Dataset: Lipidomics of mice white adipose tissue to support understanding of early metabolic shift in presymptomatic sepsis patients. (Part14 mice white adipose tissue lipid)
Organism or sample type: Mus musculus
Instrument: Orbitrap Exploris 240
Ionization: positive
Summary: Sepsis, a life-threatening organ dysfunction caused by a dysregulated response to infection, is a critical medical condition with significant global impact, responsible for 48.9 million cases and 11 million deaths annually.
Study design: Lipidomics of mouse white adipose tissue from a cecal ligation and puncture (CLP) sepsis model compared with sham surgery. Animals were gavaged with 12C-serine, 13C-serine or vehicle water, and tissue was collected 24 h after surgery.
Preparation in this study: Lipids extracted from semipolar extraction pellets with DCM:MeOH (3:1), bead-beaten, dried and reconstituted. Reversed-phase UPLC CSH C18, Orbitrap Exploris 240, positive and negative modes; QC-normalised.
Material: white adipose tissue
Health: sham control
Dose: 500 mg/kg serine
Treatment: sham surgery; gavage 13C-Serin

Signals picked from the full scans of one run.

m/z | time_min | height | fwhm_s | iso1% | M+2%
622.541 | 10.84 | 4.6e6 | 10 | 44 | 10
650.572 | 10.84 | 3.1e6 | 10 | 47 | 9
682.540 | 10.84 | 1.3e6 | 9 | 38 | -
637.560 | 10.84 | 1.0e6 | 15 | - | -
613.625 | 10.84 | 9.8e5 | 9 | 42 | -
540.535 | 10.85 | 6.0e6 | 11 | 47 | 11
615.439 | 10.85 | 2.9e6 | 11 | - | -
659.465 | 10.85 | 2.2e6 | 10 | 44 | -
675.439 | 10.85 | 2.0e6 | 9 | 43 | -
562.517 | 10.85 | 1.4e6 | 11 | 44 | -
624.520 | 10.86 | 9.9e5 | 15 | 41 | -
656.525 | 10.89 | 6.4e6 | 21 | - | -
677.455 | 10.89 | 1.9e6 | 11 | 47 | 16
790.611 | 10.89 | 1.2e6 | 14 | 52 | -
698.573 | 10.89 | 8.9e5 | 9 | 45 | -
661.481 | 10.90 | 3.2e6 | 11 | 44 | 10
684.557 | 10.91 | 2.5e6 | 9 | 52 | 9
657.529 | 10.94 | 2.8e6 | 21 | - | -
824.615 | 10.97 | 1.7e6 | 13 | 53 | 18
680.582 | 10.97 | 9.8e5 | 17 | - | -
465.430 | 10.98 | 1.9e6 | 22 | 32 | -
662.535 | 10.99 | 1.1e6 | 32 | - | -
676.588 | 10.99 | 8.3e5 | 9 | 53 | -
834.220 | 11.00 | 3.9e6 | 11 | 85 | 68
655.470 | 11.00 | 3.9e6 | 10 | 43 | -
479.446 | 11.00 | 7.6e5 | 10 | 46 | -
663.575 | 11.01 | 1.1e6 | 8 | - | -
608.525 | 11.01 | 7.7e5 | 13 | 49 | -
617.512 | 11.03 | 8.9e5 | 9 | - | -
836.616 | 11.05 | 3.7e6 | 11 | - | -
662.572 | 11.05 | 2.7e6 | 8 | - | -
796.582 | 11.07 | 8.8e5 | 11 | 46 | -
798.600 | 11.08 | 3.5e6 | 13 | 56 | -
837.620 | 11.08 | 2.1e6 | 11 | 43 | -
599.504 | 11.09 | 1.3e6 | 10 | 41 | 11
451.451 | 11.09 | 9.5e5 | 9 | 38 | -
535.433 | 11.09 | 9.3e5 | 12 | 37 | -
794.607 | 11.10 | 8.2e5 | 11 | 41 | -
878.245 | 11.11 | 8.4e5 | 11 | 81 | 67
801.651 | 11.12 | 2.0e6 | 11 | 56 | 21
616.530 | 11.12 | 1.5e6 | 9 | 38 | -
403.284 | 11.13 | 1.0e6 | 10 | 33 | -
640.530 | 11.14 | 1.4e6 | 22 | 52 | -
427.284 | 11.14 | 8.2e5 | 9 | - | -
774.545 | 11.14 | 7.9e5 | 9 | 63 | -
647.465 | 11.16 | 2.9e6 | 10 | 45 | 11
776.559 | 11.17 | 5.3e6 | 11 | 52 | -
726.543 | 11.17 | 8.3e5 | 11 | 46 | -
618.511 | 11.18 | 7.6e5 | 23 | 44 | -
774.253 | 11.19 | 8.2e5 | 11 | - | -
670.188 | 11.20 | 9.3e5 | 10 | 59 | 49
968.206 | 11.22 | 9.4e5 | 11 | 88 | 79
467.446 | 11.24 | 1.9e6 | 10 | 31 | -
1100.266 | 11.24 | 1.0e6 | 23 | 104 | 102
489.428 | 11.24 | 9.4e5 | 10 | 40 | -
1044.203 | 11.25 | 3.3e6 | 27 | 97 | 94
652.551 | 11.27 | 1.1e6 | 10 | 48 | -
680.583 | 11.27 | 9.7e5 | 14 | - | -
629.476 | 11.29 | 1.2e6 | 13 | 45 | -
559.433 | 11.30 | 1.3e6 | 11 | 34 | -
624.520 | 11.31 | 3.4e6 | 13 | 40 | 10
523.472 | 11.32 | 9.8e5 | 9 | 34 | -
800.615 | 11.37 | 1.5e6 | 28 | 51 | -
658.541 | 11.40 | 5.8e6 | 12 | 42 | 11
824.616 | 11.40 | 1.7e6 | 13 | 57 | 14
746.605 | 11.41 | 6.9e6 | 19 | 48 | 12
702.543 | 11.41 | 2.2e6 | 11 | 45 | 12
403.284 | 11.42 | 2.3e6 | 11 | 29 | -
672.557 | 11.42 | 2.1e6 | 12 | 46 | -
732.553 | 11.47 | 8.8e5 | 11 | 40 | -
590.515 | 11.48 | 2.2e6 | 9 | 40 | -
361.274 | 11.49 | 1.5e6 | 11 | 26 | -
778.575 | 11.49 | 8.0e5 | 18 | 51 | -
401.269 | 11.50 | 8.4e5 | 10 | 31 | -
676.528 | 11.51 | 3.3e6 | 12 | 49 | -
580.494 | 11.51 | 8.9e5 | 35 | 40 | -
712.289 | 11.52 | 2.3e6 | 9 | 67 | 43
595.470 | 11.53 | 8.0e5 | 9 | 46 | -
561.449 | 11.58 | 1.8e6 | 13 | 36 | 8
556.494 | 11.58 | 1.5e6 | 24 | 37 | 9
827.664 | 11.63 | 1.8e6 | 13 | 55 | 20
772.620 | 11.64 | 8.2e5 | 23 | 51 | -
754.574 | 11.68 | 1.7e6 | 12 | 51 | 14
984.236 | 11.68 | 9.6e5 | 13 | 94 | 85
495.477 | 11.72 | 2.0e6 | 11 | 39 | -
796.622 | 11.72 | 1.0e6 | 17 | 52 | 12
512.504 | 11.72 | 8.9e5 | 10 | 39 | 10
517.460 | 11.72 | 7.9e5 | 11 | 46 | -
692.583 | 11.73 | 1.1e6 | 23 | 48 | -
540.535 | 11.73 | 8.9e5 | 10 | 42 | 11
744.554 | 11.74 | 3.8e6 | 12 | 52 | 20
568.567 | 11.74 | 1.1e6 | 11 | 43 | 10
554.551 | 11.74 | 8.0e5 | 11 | 40 | -
774.253 | 11.76 | 7.9e5 | 19 | 66 | 46
606.510 | 11.78 | 1.5e6 | 38 | 41 | -
1100.266 | 11.79 | 7.9e5 | 17 | 99 | 93
611.466 | 11.79 | 7.8e5 | 23 | - | -
697.481 | 11.80 | 2.2e6 | 9 | 45 | 21
676.552 | 11.81 | 6.1e6 | 10 | 48 | 17
704.583 | 11.81 | 1.9e6 | 10 | 61 | -
648.557 | 11.81 | 1.2e6 | 11 | 47 | -
681.508 | 11.82 | 3.1e6 | 9 | 45 | 13
732.614 | 11.82 | 2.8e6 | 9 | 52 | 22
663.454 | 11.82 | 2.3e6 | 20 | 43 | -
668.525 | 11.82 | 1.7e6 | 17 | 44 | -
718.600 | 11.82 | 1.4e6 | 10 | 48 | 26
625.481 | 11.82 | 1.4e6 | 11 | 44 | 11
662.572 | 11.82 | 9.7e5 | 20 | - | -
641.454 | 11.82 | 7.5e5 | 11 | 44 | -
620.525 | 11.83 | 3.1e6 | 11 | 43 | -
676.587 | 11.83 | 1.1e6 | 10 | 44 | -
706.597 | 11.83 | 9.0e5 | 25 | 48 | -
571.509 | 11.83 | 7.9e5 | 11 | 47 | -
766.611 | 11.86 | 1.0e6 | 15 | - | -
1044.204 | 11.87 | 2.6e6 | 17 | 94 | 94
762.599 | 11.87 | 7.5e5 | 14 | 42 | -
637.482 | 11.88 | 2.2e6 | 11 | 40 | 11
724.525 | 11.88 | 1.9e6 | 13 | 44 | -
800.616 | 11.88 | 1.6e6 | 15 | 47 | 13
660.557 | 11.88 | 1.5e6 | 10 | 48 | -
795.573 | 11.88 | 1.1e6 | 13 | - | -
653.455 | 11.89 | 1.2e6 | 10 | 42 | 15
632.525 | 11.90 | 4.8e6 | 22 | 44 | -
1047.202 | 11.90 | 1.4e6 | 19 | 62 | -
794.569 | 11.91 | 2.0e6 | 13 | - | -
732.554 | 11.94 | 2.0e6 | 13 | - | -
650.536 | 11.94 | 1.6e6 | 33 | 46 | -
770.569 | 11.95 | 2.1e6 | 13 | - | -
733.557 | 11.99 | 9.5e5 | 13 | 37 | -
771.573 | 12.00 | 1.1e6 | 13 | - | -
694.598 | 12.01 | 1.6e6 | 13 | 47 | -
700.552 | 12.03 | 1.5e6 | 13 | 46 | -
838.632 | 12.09 | 5.5e6 | 13 | 53 | 18
575.504 | 12.09 | 1.1e6 | 10 | 42 | 11
403.284 | 12.10 | 1.1e6 | 10 | 26 | -
623.465 | 12.13 | 2.4e6 | 11 | 45 | -
639.439 | 12.15 | 1.6e6 | 11 | - | -
785.653 | 12.16 | 1.4e6 | 15 | - | -
759.638 | 12.19 | 2.2e6 | 14 | 52 | 17
561.449 | 12.19 | 8.3e5 | 19 | - | -
379.284 | 12.19 | 7.5e5 | 14 | - | -
786.657 | 12.19 | 7.5e5 | 14 | - | -
489.430 | 12.22 | 2.5e6 | 12 | 35 | -
984.237 | 12.23 | 5.6e6 | 12 | 93 | 86
728.559 | 12.23 | 4.1e6 | 17 | 44 | 12
353.305 | 12.23 | 3.3e6 | 11 | 25 | -
591.498 | 12.23 | 8.0e5 | 10 | - | -
629.454 | 12.24 | 5.4e6 | 10 | 42 | 14
650.572 | 12.24 | 4.3e6 | 10 | 45 | 11
1012.267 | 12.24 | 1.4e6 | 10 | 80 | 78
582.510 | 12.24 | 1.2e6 | 19 | 39 | -
778.574 | 12.24 | 9.1e5 | 14 | 56 | -
782.569 | 12.24 | 7.9e5 | 14 | - | -
908.239 | 12.25 | 1.5e6 | 11 | 83 | -
1044.204 | 12.29 | 2.4e6 | 12 | 102 | -
1047.202 | 12.29 | 1.5e6 | 14 | 58 | 29
1100.266 | 12.29 | 8.9e5 | 12 | - | -
1102.265 | 12.29 | 8.8e5 | 12 | 67 | -
763.604 | 12.34 | 5.1e6 | 14 | 29 | 6
1046.203 | 12.34 | 2.3e6 | 13 | - | -
688.200 | 12.35 | 1.1e6 | 10 | - | -
495.477 | 12.35 | 9.9e5 | 12 | 36 | -
1101.266 | 12.35 | 8.7e5 | 13 | - | -
740.265 | 12.36 | 9.3e5 | 10 | - | -
692.583 | 12.37 | 2.7e6 | 11 | 50 | -
697.538 | 12.37 | 1.4e6 | 11 | 45 | -
748.645 | 12.38 | 1.7e6 | 11 | 50 | -
720.615 | 12.39 | 7.6e5 | 21 | 51 | -
1134.254 | 12.40 | 7.6e5 | 12 | 102 | 105
750.661 | 12.55 | 2.5e6 | 11 | 54 | 15
638.536 | 12.57 | 2.4e6 | 18 | - | -
724.499 | 12.57 | 1.1e6 | 14 | - | -
699.553 | 12.58 | 2.1e6 | 11 | 49 | -
730.599 | 12.58 | 2.0e6 | 15 | - | -
707.522 | 12.59 | 3.6e6 | 14 | 45 | 13
694.598 | 12.60 | 4.9e6 | 11 | 48 | -
723.496 | 12.60 | 2.6e6 | 15 | - | -
758.631 | 12.60 | 2.4e6 | 13 | - | -
744.617 | 12.60 | 1.2e6 | 14 | 56 | -
715.527 | 12.60 | 7.6e5 | 11 | 61 | 17
950.360 | 12.61 | 1.3e6 | 12 | - | -
668.262 | 12.61 | 1.2e6 | 10 | 62 | 49
731.602 | 12.61 | 1.1e6 | 14 | - | -
639.539 | 12.61 | 1.0e6 | 19 | - | -
934.341 | 12.61 | 9.1e5 | 11 | - | -
666.566 | 12.61 | 9.1e5 | 18 | - | -
722.629 | 12.62 | 1.2e6 | 13 | 45 | -
1046.203 | 12.64 | 1.1e6 | 12 | - | -
643.491 | 12.64 | 1.1e6 | 19 | - | -
949.362 | 12.65 | 1.7e6 | 10 | - | -
948.361 | 12.65 | 1.6e6 | 12 | - | -
1044.204 | 12.65 | 1.1e6 | 12 | - | -
920.330 | 12.67 | 3.0e6 | 9 | 85 | 71
634.541 | 12.71 | 2.4e6 | 12 | 47 | -
815.669 | 12.71 | 2.1e6 | 8 | 62 | 21
202.078 | 12.72 | 3.0e6 | 20 | 16 | -
826.573 | 12.73 | 1.8e6 | 9 | 57 | 24
912.236 | 12.74 | 1.4e6 | 11 | 54 | -
872.569 | 12.74 | 9.1e5 | 12 | 62 | -
785.654 | 12.75 | 1.0e6 | 12 | 59 | -
224.128 | 12.75 | 9.1e5 | 205 | - | -
908.239 | 12.76 | 5.4e6 | 11 | 87 | 83
788.691 | 12.76 | 1.2e6 | 5 | - | -
911.238 | 12.77 | 2.4e6 | 12 | - | -
964.301 | 12.77 | 9.6e5 | 12 | 89 | 84
814.632 | 12.84 | 6.2e6 | 18 | 43 | 14
698.573 | 12.86 | 5.9e6 | 11 | 50 | 15
712.587 | 12.86 | 1.6e6 | 10 | 53 | -
427.284 | 12.89 | 4.8e6 | 12 | 30 | -
1040.299 | 12.89 | 4.4e6 | 13 | 97 | 94
818.279 | 12.91 | 1.3e6 | 12 | 82 | 61
741.195 | 12.92 | 1.2e6 | 11 | 75 | 64
796.585 | 12.99 | 4.7e6 | 12 | 50 | 17
690.566 | 12.99 | 8.8e5 | 10 | - | -
599.465 | 13.00 | 3.0e6 | 9 | - | -
615.439 | 13.00 | 1.5e6 | 9 | 36 | 15
594.509 | 13.03 | 6.7e6 | 9 | - | -
660.555 | 13.05 | 1.9e6 | 9 | 46 | -
606.510 | 13.06 | 1.5e6 | 9 | 44 | -
716.559 | 13.06 | 1.5e6 | 12 | - | -
838.632 | 13.07 | 2.0e6 | 8 | 55 | -
575.465 | 13.07 | 1.2e6 | 17 | 38 | -
864.648 | 13.08 | 1.4e6 | 10 | 57 | 17
566.551 | 13.08 | 1.2e6 | 8 | 40 | -
1026.282 | 13.09 | 1.4e6 | 6 | 85 | 84
1012.268 | 13.10 | 2.9e6 | 5 | 94 | 80
676.552 | 13.11 | 7.7e5 | 8 | - | -
1073.235 | 13.11 | 7.5e5 | 4 | 75 | 59
538.519 | 13.12 | 1.0e6 | 8 | 42 | -
649.481 | 13.12 | 9.0e5 | 11 | 46 | -
703.470 | 13.13 | 3.2e6 | 8 | 54 | 16
644.525 | 13.13 | 3.0e6 | 9 | 42 | -
908.238 | 13.13 | 1.5e6 | 6 | - | -
909.239 | 13.13 | 1.5e6 | 5 | 83 | 45
594.580 | 13.13 | 1.2e6 | 5 | 37 | -
623.502 | 13.13 | 9.0e5 | 5 | 53 | -
841.684 | 13.13 | 8.2e5 | 5 | - | -
650.535 | 13.13 | 7.8e5 | 5 | 38 | -
687.496 | 13.15 | 6.7e6 | 7 | 46 | 15
710.572 | 13.15 | 2.9e6 | 6 | 51 | -
1191.317 | 13.15 | 1.5e6 | 9 | - | -
690.603 | 13.16 | 5.4e6 | 4 | 51 | -
639.497 | 13.16 | 4.9e6 | 5 | 40 | -
662.572 | 13.16 | 4.2e6 | 5 | 48 | -
724.588 | 13.16 | 1.7e6 | 8 | - | -
655.469 | 13.16 | 1.7e6 | 4 | 37 | -
521.493 | 13.16 | 1.6e6 | 5 | 33 | -
600.469 | 13.16 | 1.5e6 | 5 | - | -
618.546 | 13.16 | 1.5e6 | 5 | 47 | -
1256.188 | 13.16 | 8.8e5 | 5 | 75 | 50
638.608 | 13.16 | 7.9e5 | 5 | 60 | -
757.227 | 13.17 | 4.9e6 | 3 | 76 | 58
706.598 | 13.17 | 4.9e6 | 6 | 43 | -
718.598 | 13.17 | 4.8e6 | 5 | 50 | -
631.470 | 13.17 | 4.7e6 | 4 | 40 | 14
676.588 | 13.17 | 3.4e6 | 5 | 41 | -
685.480 | 13.17 | 2.8e6 | 7 | 42 | -
774.661 | 13.17 | 2.2e6 | 4 | 57 | -
652.587 | 13.17 | 1.7e6 | 4 | 43 | -
313.274 | 13.17 | 1.6e6 | 3 | - | -
427.284 | 13.17 | 1.3e6 | 7 | - | -
639.575 | 13.17 | 1.2e6 | 3 | - | -
337.274 | 13.17 | 1.1e6 | 3 | - | -
723.557 | 13.17 | 1.1e6 | 4 | 45 | -
582.545 | 13.17 | 9.7e5 | 10 | - | -
576.507 | 13.17 | 8.9e5 | 5 | - | -
1254.189 | 13.17 | 7.8e5 | 4 | 89 | -
692.581 | 13.18 | 5.2e6 | 6 | 39 | -
582.509 | 13.18 | 2.9e6 | 5 | - | -
570.509 | 13.18 | 1.7e6 | 17 | 41 | -
587.465 | 13.18 | 1.4e6 | 5 | - | -
741.545 | 13.18 | 1.3e6 | 3 | - | -
1208.004 | 13.18 | 1.2e6 | 3 | 71 | -
1250.283 | 13.18 | 1.1e6 | 4 | - | -
651.145 | 13.18 | 1.0e6 | 3 | - | -
746.629 | 13.19 | 2.4e6 | 5 | 46 | -
540.535 | 13.19 | 2.1e6 | 5 | - | -
662.608 | 13.19 | 2.1e6 | 8 | - | -
778.577 | 13.19 | 1.6e6 | 4 | - | -
711.496 | 13.19 | 1.2e6 | 3 | - | -
750.555 | 13.19 | 8.3e5 | 5 | - | -
1113.335 | 13.20 | 5.5e6 | 4 | - | -
695.522 | 13.20 | 3.4e6 | 4 | 31 | -
517.459 | 13.20 | 2.7e6 | 5 | 36 | -
1099.319 | 13.20 | 2.7e6 | 4 | - | -
429.089 | 13.20 | 1.5e6 | 3 | - | -
725.569 | 13.20 | 1.4e6 | 6 | - | -
796.085 | 13.20 | 1.3e6 | 11 | - | -
767.064 | 13.20 | 1.2e6 | 5 | 64 | -
788.955 | 13.20 | 1.1e6 | 7 | - | -
570.458 | 13.20 | 9.9e5 | 5 | - | -
776.617 | 13.20 | 9.9e5 | 5 | - | -
203.179 | 13.20 | 9.4e5 | 7 | - | -
847.621 | 13.20 | 8.6e5 | 4 | - | -
1074.460 | 13.21 | 5.8e6 | 3 | 75 | -
1093.236 | 13.21 | 5.4e6 | 5 | 107 | 96
1073.186 | 13.21 | 5.0e6 | 4 | - | -
355.070 | 13.21 | 4.3e6 | 4 | 35 | -
203.086 | 13.21 | 4.2e6 | 4 | - | -
359.028 | 13.21 | 4.0e6 | 4 | 28 | -
299.062 | 13.21 | 3.9e6 | 3 | - | -
1037.269 | 13.21 | 3.5e6 | 3 | 73 | 77
1075.184 | 13.21 | 3.1e6 | 3 | - | -
268.978 | 13.21 | 3.0e6 | 3 | - | -
779.576 | 13.21 | 2.8e6 | 5 | - | -
1075.428 | 13.21 | 2.5e6 | 3 | - | -
1073.113 | 13.21 | 2.5e6 | 4 | 272 | -
776.675 | 13.21 | 2.2e6 | 5 | - | -
554.551 | 13.21 | 2.0e6 | 5 | - | -
1073.504 | 13.21 | 1.9e6 | 3 | - | -
803.590 | 13.21 | 1.5e6 | 7 | - | -
268.081 | 13.21 | 1.5e6 | 3 | - | -
268.581 | 13.21 | 1.4e6 | 3 | - | -
225.043 | 13.21 | 1.4e6 | 3 | - | -
809.092 | 13.21 | 1.4e6 | 5 | - | -
770.815 | 13.21 | 1.2e6 | 4 | - | -
268.331 | 13.21 | 1.2e6 | 3 | - | -
783.575 | 13.21 | 1.2e6 | 4 | - | -
415.037 | 13.21 | 1.0e6 | 3 | - | -
268.830 | 13.21 | 1.0e6 | 3 | - | -
438.379 | 13.21 | 9.7e5 | 8 | - | -
1057.285 | 13.21 | 9.6e5 | 3 | - | -
1199.220 | 13.21 | 9.4e5 | 22 | - | -
761.651 | 13.21 | 9.2e5 | 5 | - | -
227.449 | 13.21 | 8.9e5 | 5 | - | -
718.534 | 13.21 | 8.8e5 | 7 | - | -
824.653 | 13.21 | 8.0e5 | 5 | - | -
625.480 | 13.22 | 6.9e6 | 6 | 34 | -
1137.253 | 13.22 | 3.2e6 | 4 | - | -
285.010 | 13.22 | 2.2e6 | 4 | - | -
641.455 | 13.22 | 2.1e6 | 6 | 45 | -
810.595 | 13.22 | 1.7e6 | 7 | - | -
1013.265 | 13.22 | 1.5e6 | 7 | - | -
371.101 | 13.22 | 1.4e6 | 5 | - | -
748.643 | 13.22 | 1.3e6 | 8 | - | -
733.539 | 13.22 | 1.3e6 | 5 | - | -
365.269 | 13.22 | 1.1e6 | 5 | - | -
541.538 | 13.22 | 1.1e6 | 4 | - | -
759.564 | 13.22 | 1.1e6 | 7 | - | -
828.980 | 13.22 | 1.1e6 | 5 | - | -
968.210 | 13.23 | 4.6e6 | 4 | 91 | 50
967.210 | 13.23 | 3.8e6 | 5 | - | -
728.585 | 13.23 | 2.5e6 | 8 | 59 | -
716.558 | 13.23 | 2.1e6 | 5 | 65 | -
812.599 | 13.23 | 1.8e6 | 5 | - | -
801.589 | 13.23 | 1.7e6 | 3 | - | -
1014.266 | 13.23 | 1.6e6 | 10 | - | -
1026.282 | 13.23 | 1.5e6 | 4 | 83 | 86
792.458 | 13.23 | 1.4e6 | 6 | - | -
859.628 | 13.23 | 1.3e6 | 6 | - | -
863.632 | 13.23 | 1.2e6 | 4 | - | -
787.078 | 13.23 | 1.0e6 | 3 | - | -
768.552 | 13.24 | 5.0e6 | 6 | 60 | 24
649.560 | 13.24 | 1.2e6 | 7 | - | -
389.397 | 13.24 | 1.1e6 | 16 | - | -
828.608 | 13.24 | 1.1e6 | 8 | - | -
834.614 | 13.24 | 1.0e6 | 6 | - | -
819.658 | 13.24 | 9.0e5 | 3 | - | -
761.590 | 13.24 | 8.5e5 | 3 | - | -
646.541 | 13.25 | 5.5e6 | 4 | 54 | -
754.575 | 13.25 | 3.5e6 | 5 | 53 | -
1058.254 | 13.25 | 3.1e6 | 4 | 105 | 101
1260.034 | 13.25 | 3.1e6 | 3 | 98 | -
687.592 | 13.25 | 2.7e6 | 3 | - | -
610.577 | 13.25 | 2.1e6 | 5 | - | -
778.691 | 13.25 | 1.7e6 | 3 | 69 | -
339.289 | 13.25 | 1.3e6 | 4 | - | -
337.274 | 13.25 | 1.2e6 | 3 | - | -
814.473 | 13.25 | 9.5e5 | 5 | - | -
876.304 | 13.25 | 8.9e5 | 3 | - | -
559.470 | 13.25 | 7.6e5 | 3 | - | -
722.629 | 13.27 | 5.6e6 | 5 | 46 | -
537.487 | 13.27 | 3.4e6 | 4 | 36 | -
601.519 | 13.27 | 3.4e6 | 5 | 51 | -
554.515 | 13.27 | 3.3e6 | 4 | 50 | -
727.585 | 13.27 | 3.2e6 | 4 | - | -
619.530 | 13.27 | 2.9e6 | 4 | - | -
624.237 | 13.27 | 1.8e6 | 4 | 62 | -
743.551 | 13.27 | 1.1e6 | 5 | - | -
765.679 | 13.27 | 1.1e6 | 4 | - | -
465.430 | 13.27 | 9.8e5 | 3 | - | -
790.582 | 13.27 | 9.5e5 | 6 | - | -
817.725 | 13.27 | 7.7e5 | 8 | - | -
708.613 | 13.28 | 6.2e6 | 5 | 57 | -
772.583 | 13.28 | 1.8e6 | 6 | 62 | -
556.494 | 13.28 | 1.5e6 | 5 | 49 | -
561.449 | 13.28 | 1.4e6 | 4 | - | -
834.257 | 13.28 | 1.0e6 | 3 | 76 | -
673.480 | 13.28 | 9.4e5 | 3 | - | -
681.586 | 13.28 | 8.7e5 | 3 | - | -
714.568 | 13.29 | 1.9e6 | 5 | - | -
797.587 | 13.29 | 9.4e5 | 9 | - | -
823.477 | 13.29 | 8.2e5 | 5 | - | -
766.572 | 13.29 | 8.2e5 | 7 | - | -
355.284 | 13.29 | 7.9e5 | 4 | - | -
663.496 | 13.30 | 5.4e6 | 4 | - | -
388.394 | 13.30 | 2.9e6 | 23 | - | -
682.597 | 13.30 | 2.0e6 | 5 | 45 | -
714.604 | 13.30 | 1.6e6 | 3 | 42 | -
626.533 | 13.30 | 1.5e6 | 4 | - | -
